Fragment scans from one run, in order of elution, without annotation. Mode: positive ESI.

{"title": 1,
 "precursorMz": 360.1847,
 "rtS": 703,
 "x": [105.0320, 163.0761, 164.0799, 262.8909, 314.8800, 327.3676, 332.8917],
 "rel": [332, 999, 145, 67, 53, 46, 54]}

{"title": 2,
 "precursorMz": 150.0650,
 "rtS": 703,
 "x": [77.0361, 80.9407, 88.0110, 105.0332, 106.0114, 106.0355, 132.0011, 141.9497, 150.0628],
 "rel": [52, 52, 67, 999, 54, 128, 126, 63, 528]}

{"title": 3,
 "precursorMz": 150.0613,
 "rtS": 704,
 "x": [77.0376, 89.0581, 91.0528, 104.9399, 105.0334, 106.0349, 121.0613, 140.9806, 144.9837, 146.0278, 150.0631],
 "rel": [41, 50, 36, 46, 773, 130, 34, 36, 38, 46, 999]}

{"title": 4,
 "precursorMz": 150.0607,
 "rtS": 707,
 "x": [100.0227, 105.0318, 106.0119, 106.0369, 110.0155, 122.0161, 144.9851, 150.0630],
 "rel": [40, 843, 59, 166, 121, 54, 57, 999]}

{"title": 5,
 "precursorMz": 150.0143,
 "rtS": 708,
 "x": [77.0380, 88.0151, 89.0583, 105.0333, 106.0363, 106.1389, 113.9657, 128.0141, 133.0571, 140.9543, 146.0279, 150.0143],
 "rel": [81, 68, 85, 999, 127, 46, 44, 56, 56, 68, 66, 181]}

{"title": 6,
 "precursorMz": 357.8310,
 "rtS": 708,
 "x": [105.0312, 127.1123, 129.1002, 149.0538, 163.0756, 183.0967, 231.8641, 250.8863, 270.9230, 285.8767, 296.8656, 303.9404, 309.8478, 322.8727, 325.3679, 328.3902, 349.9416, 354.9104],
 "rel": [189, 64, 59, 72, 999, 59, 84, 105, 66, 64, 64, 112, 100, 97, 69, 72, 82, 84]}

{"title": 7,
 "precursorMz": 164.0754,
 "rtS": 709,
 "x": [105.0337, 106.0374, 120.0792, 122.9616, 135.0804, 139.9854, 142.9663, 152.0499, 164.0730],
 "rel": [999, 154, 117, 112, 75, 92, 92, 196, 212]}

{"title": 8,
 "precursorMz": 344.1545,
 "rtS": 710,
 "x": [105.0333, 106.0378, 163.0748, 164.0800],
 "rel": [247, 50, 999, 185]}

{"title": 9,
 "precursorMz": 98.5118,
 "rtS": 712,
 "x": [87.0028, 95.0099, 96.0083, 97.0110],
 "rel": [839, 439, 999, 519]}

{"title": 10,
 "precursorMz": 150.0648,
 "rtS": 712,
 "x": [77.0310, 105.0329, 106.0355, 114.9737, 132.0030, 150.0638],
 "rel": [82, 999, 167, 45, 48, 826]}

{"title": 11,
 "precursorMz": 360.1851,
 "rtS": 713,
 "x": [97.0983, 105.0336, 121.1053, 149.0575, 163.0748, 164.0806, 216.0202, 234.9913, 262.8836, 278.8524, 288.8892, 293.3626, 295.8753, 314.8376, 314.8741, 319.1792, 320.3801, 357.8283],
 "rel": [55, 300, 70, 134, 999, 92, 53, 66, 100, 68, 70, 96, 79, 57, 79, 62, 49, 47]}

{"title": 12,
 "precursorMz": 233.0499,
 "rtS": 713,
 "x": [105.0333, 118.9191, 131.9273, 146.9927, 154.9399, 170.9033, 188.9249, 191.9417, 193.9348, 197.0090, 200.0672, 209.0644, 211.9348, 212.9888, 215.0341, 219.0884],
 "rel": [999, 133, 137, 95, 147, 109, 251, 95, 213, 114, 166, 142, 251, 152, 227, 123]}

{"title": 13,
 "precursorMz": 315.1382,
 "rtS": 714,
 "x": [105.0324, 149.0594, 150.0626],
 "rel": [151, 999, 102]}

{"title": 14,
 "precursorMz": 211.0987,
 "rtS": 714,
 "x": [105.0325, 149.0585, 150.0618],
 "rel": [336, 999, 125]}

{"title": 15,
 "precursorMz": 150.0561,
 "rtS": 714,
 "x": [95.0454, 97.9907, 104.0271, 105.0029, 105.0328, 106.0366, 126.9732, 128.0213, 130.9610, 131.9989, 136.9674, 140.9481],
 "rel": [117, 94, 81, 97, 999, 75, 58, 104, 52, 110, 71, 68]}

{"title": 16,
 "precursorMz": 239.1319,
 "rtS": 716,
 "x": [77.0412, 97.0077, 105.0333, 106.0276, 111.0785, 117.0884, 154.9401, 161.1241, 163.0757, 168.0133, 170.0833, 188.9266, 195.1099, 205.1230, 211.9447, 215.0270, 233.9208, 234.9333],
 "rel": [79, 69, 350, 79, 82, 79, 66, 107, 999, 76, 66, 189, 72, 104, 98, 66, 85, 69]}

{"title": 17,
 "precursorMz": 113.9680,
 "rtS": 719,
 "x": [74.9408, 90.9473, 92.9486, 97.0645, 100.9421, 100.9598, 108.9569],
 "rel": [166, 999, 85, 110, 291, 191, 336]}

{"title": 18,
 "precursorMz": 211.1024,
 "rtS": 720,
 "x": [85.0646, 105.0324, 149.0597, 150.0618, 163.9966, 170.9137, 184.8392],
 "rel": [40, 411, 999, 141, 46, 85, 54]}

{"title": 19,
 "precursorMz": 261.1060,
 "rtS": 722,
 "x": [115.0391, 139.0767, 142.9492, 208.8806, 223.2178, 261.1083],
 "rel": [57, 102, 37, 41, 35, 999]}

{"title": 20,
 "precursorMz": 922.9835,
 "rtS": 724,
 "x": [229.9215, 247.9327, 248.9177, 250.9119, 320.9285, 321.9297, 341.9341, 431.9397, 433.9525, 453.9444, 543.9614, 545.9575, 565.9614, 655.9783, 677.9745, 678.9773, 789.9910, 790.9918],
 "rel": [144, 304, 136, 76, 95, 260, 88, 84, 140, 146, 76, 74, 276, 74, 546, 109, 999, 85]}

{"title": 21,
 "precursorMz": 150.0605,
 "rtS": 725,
 "x": [105.0319, 122.0158, 132.0005, 138.0441, 144.9637, 150.0641],
 "rel": [999, 45, 102, 48, 48, 539]}

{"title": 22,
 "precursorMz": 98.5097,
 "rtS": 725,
 "x": [77.9982, 87.0029, 90.9479, 96.0091],
 "rel": [234, 270, 270, 999]}

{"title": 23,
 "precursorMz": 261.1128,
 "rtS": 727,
 "x": [101.9729, 146.9910, 154.9413, 161.1352, 183.9299, 204.9602, 210.9519, 211.2152, 215.0091, 218.0168, 221.9260, 226.1117, 226.8770, 237.9817, 261.1089],
 "rel": [45, 35, 34, 37, 35, 45, 41, 89, 60, 32, 54, 56, 50, 63, 999]}

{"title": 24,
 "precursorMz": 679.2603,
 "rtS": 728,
 "x": [337.1037, 338.1071, 365.1357, 366.1284, 431.8785, 453.9563, 581.1024, 624.0528],
 "rel": [708, 85, 999, 115, 41, 60, 52, 46]}

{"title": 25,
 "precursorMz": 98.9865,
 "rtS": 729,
 "x": [87.0023, 96.0121, 98.9839],
 "rel": [143, 163, 999]}

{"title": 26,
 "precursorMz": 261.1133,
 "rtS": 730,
 "x": [83.0477, 105.0334, 144.1112, 167.0006, 174.9126, 191.1505, 197.0064, 207.1756, 236.9506, 237.9848, 238.9317, 238.9993, 249.9080, 254.9114, 254.9588, 255.8733, 256.9465, 261.1112],
 "rel": [77, 60, 69, 80, 123, 92, 69, 63, 57, 121, 123, 57, 98, 55, 52, 55, 55, 999]}

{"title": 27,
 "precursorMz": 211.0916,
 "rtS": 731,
 "x": [105.0138, 105.0345, 106.0366, 107.0856, 110.1001, 149.0595, 150.0631, 155.1077, 193.9290, 209.0585],
 "rel": [47, 542, 75, 44, 47, 999, 44, 47, 71, 42]}

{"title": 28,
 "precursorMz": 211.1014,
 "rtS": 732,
 "x": [99.0417, 105.0330, 106.0372, 143.9923, 149.0598, 150.0655, 190.9302, 196.1228],
 "rel": [46, 284, 73, 48, 999, 130, 47, 48]}

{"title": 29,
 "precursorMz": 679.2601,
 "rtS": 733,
 "x": [105.0348, 337.1066, 338.1092, 365.0620, 365.1352, 365.7791, 366.1411, 524.2432],
 "rel": [62, 599, 60, 46, 999, 60, 158, 40]}

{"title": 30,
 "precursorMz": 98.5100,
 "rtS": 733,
 "x": [87.0038, 90.9449, 96.0086, 97.0023],
 "rel": [999, 132, 215, 132]}

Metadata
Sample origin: Homo sapiens
Acquired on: maXis
Material: feces
Project: Danone fermentation study
Tags: fecal, fermentation, fermented foods
